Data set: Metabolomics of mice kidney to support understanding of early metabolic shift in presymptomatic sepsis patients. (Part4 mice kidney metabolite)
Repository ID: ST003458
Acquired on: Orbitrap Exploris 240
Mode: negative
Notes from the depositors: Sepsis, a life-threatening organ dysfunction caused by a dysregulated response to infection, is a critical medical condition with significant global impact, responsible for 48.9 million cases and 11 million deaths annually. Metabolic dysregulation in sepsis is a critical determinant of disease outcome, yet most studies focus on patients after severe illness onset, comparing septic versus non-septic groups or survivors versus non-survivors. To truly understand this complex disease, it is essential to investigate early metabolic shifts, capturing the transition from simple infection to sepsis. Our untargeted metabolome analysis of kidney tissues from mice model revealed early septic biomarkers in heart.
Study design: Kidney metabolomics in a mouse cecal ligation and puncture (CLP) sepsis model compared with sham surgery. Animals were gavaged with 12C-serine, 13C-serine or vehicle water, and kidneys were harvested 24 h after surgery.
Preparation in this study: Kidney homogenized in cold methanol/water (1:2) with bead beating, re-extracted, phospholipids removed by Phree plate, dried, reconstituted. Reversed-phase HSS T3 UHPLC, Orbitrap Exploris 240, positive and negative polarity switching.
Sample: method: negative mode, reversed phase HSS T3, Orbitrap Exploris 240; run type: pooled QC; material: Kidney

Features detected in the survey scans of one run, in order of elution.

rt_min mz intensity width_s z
6.77 412.049 3.9e5 3 1
6.77 391.149 2.7e5 3 -
6.77 345.143 1.8e5 3 -
6.77 447.149 1.7e5 3 -
6.77 521.299 1.7e5 4 -
6.77 372.214 1.1e5 3 -
6.77 521.182 1.0e5 5 1
6.77 379.161 9.6e4 3 -
6.77 379.081 8.4e4 3 -
6.77 402.020 8.3e4 9 -
6.77 413.131 8.0e4 3 -
6.77 406.084 7.5e4 3 -
6.77 404.017 6.7e4 2 -
6.77 418.084 6.6e4 3 -
6.78 628.245 3.2e5 3 -
6.78 550.228 2.6e5 3 1
6.78 415.220 2.1e5 5 1
6.78 533.223 1.8e5 3 -
6.78 357.149 1.7e5 3 -
6.78 159.066 1.5e5 5 -
6.78 792.415 1.3e5 2 1
6.78 560.257 1.3e5 3 -
6.78 577.248 1.2e5 3 1
6.78 407.170 1.0e5 3 -
6.78 500.237 9.7e4 2 -
6.78 474.186 9.1e4 3 -
6.78 612.338 8.8e4 3 -
6.78 482.226 7.6e4 3 -
6.78 168.989 7.3e4 4 -
6.79 762.396 3.5e5 3 2
6.79 677.425 2.3e5 3 1
6.79 549.217 2.2e5 3 -
6.79 528.316 1.9e5 3 -
6.79 471.202 1.5e5 4 -
6.79 485.187 1.4e5 3 -
6.79 496.314 1.2e5 3 -
6.79 455.206 1.1e5 3 -
6.79 692.374 9.3e4 4 1
6.79 115.076 9.1e4 3 -
6.79 835.469 7.7e4 3 -
